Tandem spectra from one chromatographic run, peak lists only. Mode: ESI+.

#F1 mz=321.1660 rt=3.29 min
m/z,intensité
189.125,22
189.116,22
185.128,15
185.120,16
185.111,15
180.108,15
176.107,17
176.099,16
174.099,15
165.044,17
132.102,17
132.095,16
132.088,15
125.060,17
121.107,20
121.100,20
115.042,14
109.099,21
109.092,18
106.036,18
105.103,17
105.097,22
103.140,20
103.133,17
102.136,42
102.130,89
102.123,100
102.117,47

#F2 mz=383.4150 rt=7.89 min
m/z,intensité
281.228,16
255.212,15
229.198,15
225.168,20
219.129,27
211.026,15
203.203,25
194.056,15
193.040,100
191.069,16
183.121,36
181.030,15
179.036,32
172.085,14
171.120,22
131.082,25
123.122,15
119.089,33
109.099,20
105.071,28
102.130,18

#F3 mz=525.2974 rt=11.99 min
m/z,intensité
525.298,100
523.582,13
478.404,9
403.254,8
351.207,12
331.092,9
328.256,8
327.221,8
310.271,8
244.254,8
222.100,8
190.113,8
173.145,9
172.135,15
149.130,30
113.082,8
102.130,8

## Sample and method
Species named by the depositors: Fungi
Instrument: micrOTOF
Preparation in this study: Crude extracts of fungal pure cultures analysed by UPLC-HR-ESI-MS/MS on a micrOTOF instrument.
Sample: method: UPLC-HR-ESI-MS/MS micrOTOF; setting: root endosphere of plants, Europe; material: crude extract of pure culture
Project: Metabolomics-based chemotaxonomy of root endophytic fungi - UPLC-HR-ESI-MS/MS dataset
Repository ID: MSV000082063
